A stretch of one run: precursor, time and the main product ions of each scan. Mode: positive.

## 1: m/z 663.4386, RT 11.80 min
• 495.2661 — 100
• 439.2030 — 60
• 496.2666 — 46
• 226.9516 — 31
• 383.1399 — 29
• 440.2030 — 26
• 608.3975 — 19
• 607.3894 — 18
• 551.3271 — 18
• 384.1693 — 16
• 552.3326 — 16
• 497.2763 — 13
• 362.9254 — 13
• 661.6537 — 10
• 327.0716 — 9
• 251.0451 — 9
• 175.0384 — 9
• 661.5281 — 9
• 417.9294 — 9
• 439.0781 — 9
• 624.4846 — 9
• 494.3121 — 8

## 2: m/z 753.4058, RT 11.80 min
• 685.4359 — 100
• 686.4374 — 39
• 711.3785 — 32
• 709.3845 — 25
• 710.3887 — 20
• 687.4462 — 14
• 226.9505 — 9
• 712.3826 — 8
• 362.9251 — 8
• 710.4746 — 6
• 294.9449 — 5
• 654.3243 — 5
• 165.0933 — 4
• 695.3389 — 4
• 384.7077 — 4
• 686.8822 — 4
• 711.2540 — 4
• 750.5093 — 4
• 205.0772 — 4
• 302.8993 — 4
• 430.9316 — 4
• 333.0648 — 4

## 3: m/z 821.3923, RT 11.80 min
• 685.4348 — 100
• 686.4391 — 63
• 226.9505 — 30
• 687.4416 — 22
• 362.9267 — 17
• 156.0871 — 13
• 430.9126 — 11
• 490.3518 — 11
• 157.0706 — 11
• 635.8983 — 11
• 426.2767 — 10
• 422.2643 — 10
• 160.1076 — 9
• 158.9685 — 9
• 819.5999 — 9
• 157.0881 — 9
• 719.5633 — 9
• 156.1418 — 9
• 280.2079 — 9
• 496.2073 — 9
• 488.3339 — 8
• 572.3604 — 8

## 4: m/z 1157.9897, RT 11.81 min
• 494.5664 — 100
• 495.5683 — 43
• 226.9487 — 21
• 362.9258 — 14
• 498.9028 — 11
• 496.5734 — 10
• 430.9120 — 8
• 566.8801 — 6
• 1157.9987 — 6
• 586.5668 — 6
• 423.2461 — 5
• 497.4092 — 5
• 494.5097 — 5
• 352.9031 — 5
• 596.2446 — 5
• 601.1864 — 5
• 522.5939 — 5
• 509.1939 — 4
• 270.0037 — 4
• 687.4427 — 4
• 1086.3232 — 4
• 492.4425 — 4

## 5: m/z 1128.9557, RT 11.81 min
• 466.5345 — 100
• 467.5356 — 29
• 685.4272 — 11
• 226.9514 — 11
• 430.9191 — 9
• 362.9260 — 8
• 566.8779 — 7
• 378.8990 — 7
• 447.9074 — 6
• 354.7184 — 5
• 1042.7950 — 5
• 975.3679 — 5
• 464.5254 — 5
• 650.9693 — 5
• 264.9370 — 5
• 515.1696 — 5
• 269.1902 — 5
• 496.5709 — 5
• 363.9297 — 5
• 498.8948 — 5
• 607.4183 — 5
• 298.3041 — 5

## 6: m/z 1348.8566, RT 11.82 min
• 685.4359 — 100
• 686.4387 — 48
• 687.4407 — 12
• 688.4475 — 4
• 1347.0847 — 3
• 990.7978 — 3
• 472.8947 — 3
• 1027.2281 — 3
• 362.9249 — 3
• 1110.7722 — 3
• 226.9486 — 3
• 430.9161 — 3
• 860.6194 — 3
• 544.6009 — 3
• 699.2509 — 3
• 676.0530 — 3
• 294.9404 — 3
• 670.4100 — 3
• 685.2415 — 3
• 556.8254 — 3
• 1178.7574 — 3
• 877.2773 — 3

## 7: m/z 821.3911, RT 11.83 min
• 685.4343 — 100
• 686.4386 — 46
• 226.9486 — 19
• 687.4385 — 17
• 161.1049 — 16
• 515.8912 — 9
• 263.1251 — 9
• 819.5082 — 8
• 635.0063 — 8
• 162.1335 — 8
• 536.5669 — 8
• 488.8360 — 8
• 154.1247 — 7
• 157.1307 — 7
• 157.0835 — 6
• 322.9392 — 6
• 641.8388 — 6
• 155.1268 — 6
• 726.4448 — 6
• 819.7987 — 6
• 689.8275 — 6
• 701.5784 — 6

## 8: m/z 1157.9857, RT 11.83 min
• 494.5655 — 100
• 495.5677 — 38
• 226.9521 — 20
• 430.9135 — 17
• 498.8986 — 16
• 499.8982 — 7
• 391.1472 — 5
• 362.9250 — 5
• 299.1540 — 5
• 1087.7942 — 5
• 1122.4146 — 5
• 494.4720 — 5
• 754.3323 — 5
• 496.4208 — 4
• 830.7795 — 4
• 566.8951 — 4
• 886.7145 — 4
• 364.9380 — 4
• 731.9792 — 4
• 790.3905 — 4
• 1008.8612 — 4
• 493.3444 — 4

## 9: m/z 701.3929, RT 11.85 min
• 430.9116 — 100
• 226.9510 — 70
• 158.9632 — 55
• 698.9866 — 38
• 362.9268 — 31
• 698.4788 — 26
• 566.8818 — 19
• 699.4730 — 19
• 498.8999 — 17
• 431.9084 — 15
• 686.4315 — 13
• 634.8748 — 13
• 409.7673 — 10
• 294.9443 — 9
• 430.9592 — 9
• 486.2830 — 9
• 345.1625 — 9
• 447.3320 — 9
• 117.9533 — 8
• 596.3691 — 8
• 665.9272 — 8
• 345.2290 — 8

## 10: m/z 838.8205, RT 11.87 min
• 226.9505 — 100
• 566.8857 — 57
• 158.9646 — 39
• 702.8569 — 34
• 634.8735 — 30
• 362.9241 — 24
• 430.9121 — 20
• 770.8436 — 20
• 175.1229 — 11
• 359.2183 — 11
• 575.2936 — 10
• 81.0188 — 9
• 176.9777 — 8
• 219.0936 — 8
• 49.9372 — 8
• 397.2641 — 8
• 836.4041 — 8
• 498.8928 — 8
• 179.1577 — 7
• 432.9138 — 7
• 215.0772 — 7
• 309.2017 — 7

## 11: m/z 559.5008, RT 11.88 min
• 354.8941 — 100
• 200.9539 — 77
• 528.4526 — 73
• 557.3149 — 69
• 557.4887 — 69
• 158.9628 — 66
• 438.8715 — 66
• 425.8719 — 65
• 540.5464 — 61
• 557.3603 — 59
• 268.2918 — 58
• 326.8680 — 58
• 388.0576 — 58
• 353.8888 — 55
• 298.9043 — 52
• 317.3263 — 52
• 259.9168 — 51
• 422.8797 — 51
• 555.7048 — 49
• 226.9493 — 48
• 516.5157 — 42
• 557.4442 — 42

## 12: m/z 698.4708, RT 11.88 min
• 226.9509 — 100
• 430.9103 — 55
• 566.8875 — 33
• 362.9248 — 28
• 158.9632 — 23
• 696.6433 — 14
• 498.9061 — 11
• 634.8694 — 11
• 294.9390 — 10
• 292.2677 — 9
• 693.8687 — 8
• 354.9001 — 8
• 664.9453 — 7
• 695.4734 — 7
• 558.9460 — 7
• 663.4274 — 7
• 681.5437 — 7
• 216.9283 — 7
• 238.9480 — 7
• 371.1635 — 7
• 655.1100 — 7
• 312.1970 — 6

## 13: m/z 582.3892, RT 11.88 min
• 329.2432 — 100
• 536.5689 — 43
• 330.2448 — 35
• 492.5402 — 26
• 282.3088 — 17
• 446.8937 — 17
• 362.9164 — 17
• 226.9510 — 17
• 580.5649 — 16
• 537.5270 — 15
• 582.3904 — 14
• 580.6330 — 14
• 282.2809 — 14
• 537.5792 — 13
• 243.2208 — 13
• 283.3327 — 12
• 330.7269 — 12
• 364.9298 — 12
• 548.3323 — 12
• 538.5867 — 11
• 254.2926 — 10
• 468.8976 — 10

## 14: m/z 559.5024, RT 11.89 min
• 158.9658 — 100
• 200.8587 — 57
• 557.5189 — 57
• 303.2385 — 52
• 263.1227 — 50
• 301.1767 — 49
• 420.8781 — 48
• 146.9785 — 47
• 223.0855 — 47
• 529.3102 — 47
• 161.8772 — 45
• 210.9801 — 44
• 449.3941 — 43
• 353.7964 — 42
• 556.5186 — 41
• 557.3732 — 41
• 285.1049 — 40
• 305.1262 — 40
• 557.3074 — 40
• 226.9491 — 35
• 354.8921 — 35
• 216.9212 — 31

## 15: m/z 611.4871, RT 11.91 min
• 329.2442 — 100
• 330.2469 — 16
• 608.6609 — 8
• 226.9532 — 8
• 576.3942 — 8
• 353.2485 — 7
• 336.9272 — 6
• 305.2469 — 6
• 338.9806 — 6
• 609.4915 — 6
• 609.0811 — 6
• 609.5804 — 6
• 307.2603 — 6
• 373.2841 — 5
• 436.2346 — 5
• 158.9765 — 5
• 496.3265 — 5
• 260.1682 — 5
• 608.3594 — 5
• 371.2609 — 5
• 576.9055 — 5
• 609.3747 — 5

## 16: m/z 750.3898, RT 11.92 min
• 709.3782 — 100
• 711.3790 — 55
• 710.3862 — 53
• 685.4310 — 36
• 712.3890 — 25
• 746.8394 — 23
• 748.5410 — 21
• 747.5387 — 19
• 279.1950 — 17
• 747.8497 — 16
• 226.9543 — 13
• 693.3422 — 12
• 686.4270 — 11
• 193.1261 — 11
• 653.3365 — 10
• 233.0708 — 9
• 433.6866 — 9
• 694.3473 — 9
• 687.4471 — 8
• 708.7681 — 8
• 158.9650 — 8
• 259.9340 — 8

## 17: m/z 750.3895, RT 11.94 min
• 709.3798 — 100
• 711.3762 — 45
• 685.4370 — 27
• 710.3792 — 27
• 712.3793 — 26
• 695.3393 — 21
• 693.3459 — 21
• 747.8604 — 21
• 746.8368 — 19
• 748.5241 — 16
• 747.4420 — 13
• 494.5612 — 12
• 747.7793 — 12
• 279.1890 — 11
• 158.9660 — 11
• 686.4294 — 11
• 747.5256 — 10
• 470.3708 — 9
• 712.2083 — 9
• 362.9299 — 9
• 158.8983 — 8
• 522.5919 — 8

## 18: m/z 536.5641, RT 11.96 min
• 284.2927 — 100
• 282.2755 — 24
• 226.9495 — 24
• 534.5621 — 22
• 534.4601 — 21
• 533.3300 — 19
• 454.1765 — 16
• 487.8285 — 16
• 451.1835 — 15
• 487.5121 — 15
• 361.2034 — 15
• 300.3070 — 14
• 363.0361 — 14
• 469.5492 — 14
• 200.9458 — 14
• 340.0062 — 14
• 371.1557 — 14
• 494.5257 — 14
• 534.3383 — 14
• 408.7848 — 13
• 530.7842 — 13
• 265.1660 — 13

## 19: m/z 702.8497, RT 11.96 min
• 430.9109 — 100
• 226.9507 — 93
• 158.9635 — 58
• 498.8937 — 30
• 362.9258 — 30
• 566.8892 — 16
• 663.4463 — 15
• 698.9775 — 11
• 500.8927 — 11
• 699.0240 — 10
• 699.4913 — 10
• 160.9364 — 9
• 634.8790 — 9
• 466.5424 — 8
• 669.9688 — 8
• 294.9390 — 8
• 431.9215 — 7
• 433.9050 — 7
• 551.2211 — 7
• 620.4066 — 7
• 337.7974 — 7
• 274.1908 — 7

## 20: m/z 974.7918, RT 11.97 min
• 226.9508 — 100
• 362.9252 — 60
• 158.9647 — 41
• 702.8618 — 31
• 430.9142 — 30
• 838.8380 — 24
• 309.1252 — 23
• 770.8497 — 21
• 634.8784 — 21
• 294.9341 — 20
• 703.8701 — 19
• 906.8255 — 17
• 771.8507 — 15
• 566.8834 — 14
• 488.8574 — 13
• 171.0097 — 11
• 504.2382 — 10
• 708.8456 — 10
• 313.2495 — 10
• 496.9258 — 10
• 453.8798 — 10
• 301.2209 — 10

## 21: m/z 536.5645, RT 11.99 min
• 284.2941 — 100
• 282.2795 — 37
• 534.5556 — 31
• 533.5495 — 29
• 226.9596 — 28
• 453.7826 — 28
• 534.5901 — 28
• 362.9340 — 25
• 327.8228 — 25
• 152.1394 — 23
• 251.2020 — 22
• 514.5721 — 22
• 121.9654 — 21
• 376.1761 — 21
• 517.7321 — 21
• 296.2928 — 21
• 245.2270 — 20
• 270.3193 — 20
• 341.3617 — 20
• 218.8674 — 19
• 534.4997 — 19
• 271.3189 — 19

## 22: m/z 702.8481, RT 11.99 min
• 430.9121 — 100
• 226.9515 — 97
• 158.9633 — 44
• 498.8984 — 43
• 362.9233 — 38
• 227.9543 — 19
• 566.8821 — 18
• 699.4827 — 14
• 499.9049 — 10
• 642.4512 — 10
• 698.9901 — 10
• 698.4904 — 8
• 348.0780 — 7
• 400.8344 — 7
• 660.3012 — 7
• 701.1169 — 7
• 141.1323 — 7
• 617.4270 — 7
• 305.0771 — 7
• 439.2019 — 7
• 294.9378 — 7
• 495.2559 — 6

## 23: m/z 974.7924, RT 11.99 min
• 226.9520 — 100
• 702.8519 — 32
• 294.9393 — 26
• 566.8915 — 23
• 362.9234 — 21
• 363.9297 — 21
• 838.8463 — 19
• 158.9679 — 18
• 430.9137 — 16
• 770.8557 — 15
• 564.9283 — 13
• 466.5255 — 13
• 498.9026 — 12
• 123.1130 — 11
• 302.1751 — 11
• 938.0029 — 11
• 313.2005 — 11
• 419.8133 — 10
• 289.1743 — 10
• 512.3853 — 10
• 436.8906 — 10
• 494.5738 — 9

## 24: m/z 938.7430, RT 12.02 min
• 226.9505 — 100
• 158.9627 — 20
• 634.8686 — 19
• 362.9279 — 15
• 702.8566 — 12
• 388.6820 — 12
• 671.5411 — 11
• 301.2143 — 11
• 479.3445 — 11
• 557.3303 — 11
• 511.3859 — 10
• 872.8237 — 10
• 936.8454 — 10
• 907.8517 — 9
• 354.9047 — 9
• 499.2023 — 9
• 654.5107 — 9
• 778.2835 — 9
• 880.8014 — 9
• 277.1280 — 9
• 277.1578 — 9
• 345.2180 — 9

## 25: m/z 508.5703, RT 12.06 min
• 506.5597 — 100
• 160.0798 — 93
• 302.1895 — 93
• 282.3156 — 91
• 371.1592 — 85
• 135.0511 — 72
• 372.9690 — 72
• 97.8734 — 71
• 270.3076 — 71
• 298.1492 — 71
• 304.9770 — 69
• 490.5144 — 69
• 301.2149 — 68
• 347.1587 — 65
• 397.2499 — 65
• 505.3260 — 65
• 202.1016 — 63
• 429.3383 — 63
• 413.2597 — 60
• 492.5436 — 60
• 256.3025 — 59
• 256.2582 — 56

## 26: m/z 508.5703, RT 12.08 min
• 506.5225 — 100
• 506.5551 — 51
• 270.3181 — 47
• 463.5324 — 43
• 464.5182 — 43
• 421.3842 — 42
• 256.2956 — 42
• 256.2604 — 40
• 371.1613 — 38
• 188.1012 — 36
• 439.1443 — 36
• 158.9636 — 35
• 475.3058 — 35
• 407.2657 — 34
• 505.3631 — 32
• 505.4120 — 30
• 296.3303 — 29
• 281.8748 — 28
• 453.3079 — 28
• 444.4969 — 27
• 502.5865 — 27
• 143.1058 — 27

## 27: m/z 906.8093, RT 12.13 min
• 226.9515 — 100
• 634.8775 — 44
• 430.9115 — 29
• 770.8487 — 24
• 702.8635 — 23
• 362.9267 — 22
• 566.8859 — 20
• 158.9693 — 13
• 498.8999 — 11
• 432.9187 — 10
• 904.5634 — 9
• 838.8387 — 9
• 548.2800 — 8
• 568.8989 — 8
• 519.2283 — 8
• 294.9350 — 6
• 904.5104 — 6
• 305.1913 — 6
• 135.0067 — 6
• 358.2368 — 6
• 771.8389 — 6
• 271.1611 — 5

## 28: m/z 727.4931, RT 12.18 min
• 685.4357 — 100
• 686.4393 — 50
• 687.4420 — 13
• 362.9218 — 3
• 686.7651 — 2
• 685.3217 — 2

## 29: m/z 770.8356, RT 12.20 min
• 226.9527 — 100
• 430.9154 — 60
• 498.9016 — 58
• 566.8892 — 53
• 362.9272 — 38
• 158.9650 — 30
• 634.8754 — 20
• 702.8618 — 18
• 294.9369 — 10
• 362.9705 — 9
• 703.8688 — 8
• 766.7055 — 8
• 499.9070 — 8
• 767.7206 — 8
• 768.6181 — 8
• 635.8775 — 7
• 431.9237 — 7
• 768.6036 — 7
• 768.5834 — 7
• 362.9976 — 7
• 769.0969 — 7
• 316.2649 — 7

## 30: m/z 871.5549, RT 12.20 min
• 593.2727 — 100
• 226.9508 — 71
• 592.2657 — 45
• 430.9127 — 31
• 158.9622 — 31
• 533.2513 — 31
• 362.9328 — 24
• 534.2596 — 22
• 869.5723 — 21
• 594.2794 — 20
• 498.9100 — 16
• 566.8876 — 16
• 599.2939 — 16
• 176.1138 — 14
• 732.6414 — 14
• 533.2039 — 13
• 867.5583 — 13
• 721.5917 — 12
• 592.8328 — 11
• 320.8747 — 11
• 800.5795 — 11
• 332.9226 — 11

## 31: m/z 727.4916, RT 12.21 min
• 685.4350 — 100
• 686.4384 — 49
• 687.4404 — 18
• 226.9500 — 5
• 688.4466 — 4
• 158.9642 — 3
• 205.0854 — 2
• 725.2578 — 2
• 331.1170 — 2

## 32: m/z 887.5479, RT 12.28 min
• 226.9522 — 100
• 827.5605 — 41
• 885.9023 — 38
• 885.6257 — 31
• 870.5626 — 28
• 298.9267 — 26
• 884.7733 — 26
• 284.9276 — 25
• 437.1958 — 22
• 850.5847 — 22
• 515.2603 — 22
• 491.3087 — 21
• 575.2718 — 21
• 352.8398 — 21
• 702.8558 — 21
• 599.1395 — 21
• 635.8786 — 21
• 828.5538 — 21
• 366.2864 — 20
• 378.8915 — 20
• 385.2076 — 20
• 430.9202 — 20

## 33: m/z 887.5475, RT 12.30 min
• 226.9510 — 100
• 827.5405 — 98
• 884.7643 — 73
• 547.2582 — 67
• 466.5373 — 59
• 566.8942 — 58
• 885.7599 — 58
• 539.2501 — 57
• 548.9645 — 57
• 594.2640 — 54
• 609.2536 — 51
• 311.2852 — 50
• 702.8641 — 49
• 732.6351 — 49
• 158.9616 — 48
• 815.7349 — 48
• 302.2210 — 47
• 575.2537 — 47
• 824.5585 — 47
• 884.6407 — 47
• 273.0826 — 46
• 556.7919 — 46

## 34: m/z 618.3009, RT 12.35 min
• 315.0593 — 100
• 333.0694 — 65
• 577.2877 — 62
• 317.0574 — 41
• 521.2217 — 39
• 523.2205 — 38
• 579.2820 — 34
• 578.2869 — 30
• 335.0694 — 23
• 580.2847 — 19
• 562.2550 — 19
• 316.0676 — 18
• 226.9498 — 16
• 524.2311 — 16
• 522.2298 — 14
• 582.9114 — 12
• 615.3356 — 12
• 616.5786 — 12
• 375.2563 — 12
• 579.2085 — 11
• 201.0909 — 11
• 600.9976 — 11

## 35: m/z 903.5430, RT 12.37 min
• 661.3040 — 100
• 575.2645 — 83
• 226.9529 — 56
• 662.3044 — 40
• 576.2706 — 39
• 515.2415 — 23
• 362.9286 — 19
• 663.3114 — 18
• 516.2496 — 17
• 702.8691 — 16
• 660.2871 — 14
• 871.5421 — 13
• 566.8864 — 13
• 294.9371 — 13
• 634.8755 — 12
• 517.2474 — 12
• 872.5388 — 12
• 430.9097 — 11
• 520.2437 — 10
• 521.2598 — 9
• 770.8486 — 9
• 547.2675 — 9

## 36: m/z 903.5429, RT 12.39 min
• 661.3034 — 100
• 575.2650 — 86
• 662.3063 — 52
• 226.9520 — 41
• 576.2708 — 38
• 515.2464 — 30
• 520.2493 — 20
• 770.8582 — 18
• 362.9262 — 18
• 158.9637 — 16
• 498.8960 — 15
• 663.3109 — 15
• 462.2387 — 14
• 634.8700 — 14
• 593.2759 — 14
• 516.2474 — 12
• 547.2668 — 12
• 871.5388 — 12
• 838.8422 — 12
• 660.2910 — 12
• 473.2355 — 11
• 492.2582 — 11

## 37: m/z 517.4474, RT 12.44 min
• 226.9504 — 100
• 515.3611 — 58
• 158.9622 — 25
• 385.1715 — 25
• 515.5358 — 21
• 187.1122 — 20
• 381.3035 — 19
• 271.8931 — 18
• 317.8983 — 17
• 514.9926 — 17
• 243.9526 — 16
• 480.2952 — 16
• 469.9339 — 16
• 328.6703 — 15
• 365.6841 — 15
• 216.9144 — 15
• 509.1660 — 15
• 452.9781 — 14
• 515.4064 — 14
• 285.2998 — 14
• 294.9588 — 14
• 414.7533 — 14

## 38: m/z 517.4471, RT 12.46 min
• 226.9505 — 100
• 515.3561 — 64
• 430.9154 — 62
• 378.8993 — 51
• 515.5328 — 51
• 204.1097 — 49
• 158.9868 — 44
• 294.9425 — 44
• 362.9510 — 44
• 481.3086 — 37
• 420.7244 — 36
• 278.2397 — 35
• 269.0043 — 34
• 422.9926 — 33
• 441.7844 — 33
• 453.1826 — 33
• 466.4476 — 33
• 242.9199 — 31
• 493.9453 — 30
• 515.4861 — 30
• 98.8801 — 29
• 293.2976 — 29

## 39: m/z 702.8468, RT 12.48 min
• 430.9163 — 100
• 226.9524 — 62
• 362.9283 — 35
• 158.9651 — 29
• 498.9034 — 27
• 566.8907 — 25
• 294.9414 — 15
• 634.8752 — 13
• 431.9193 — 9
• 699.5121 — 4
• 354.9029 — 4
• 494.5700 — 4
• 699.4777 — 4
• 435.4469 — 4
• 567.2039 — 4
• 90.9798 — 4
• 279.1937 — 3
• 699.9798 — 3
• 157.1035 — 3
• 332.7898 — 3
• 432.9131 — 3
• 672.4423 — 3

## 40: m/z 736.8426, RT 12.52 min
• 226.9508 — 100
• 430.9141 — 65
• 362.9336 — 29
• 498.8991 — 25
• 522.5978 — 23
• 158.9654 — 23
• 733.7354 — 22
• 566.8818 — 19
• 294.9367 — 16
• 431.9198 — 12
• 733.4600 — 12
• 244.1542 — 12
• 217.0674 — 11
• 226.9964 — 11
• 228.9552 — 11
• 235.1293 — 11
• 129.9916 — 10
• 337.9745 — 10
• 668.5357 — 10
• 177.1297 — 10
• 579.3610 — 10
• 459.9556 — 10

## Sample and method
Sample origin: Cyanobacteria
Acquired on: maXis
Study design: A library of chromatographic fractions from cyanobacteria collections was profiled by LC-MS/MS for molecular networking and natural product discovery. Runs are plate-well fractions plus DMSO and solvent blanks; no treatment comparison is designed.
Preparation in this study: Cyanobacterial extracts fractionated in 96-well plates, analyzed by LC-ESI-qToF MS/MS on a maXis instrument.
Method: LC-ESI-qToF MS/MS, maXis
Dataset: Cyanobacteria
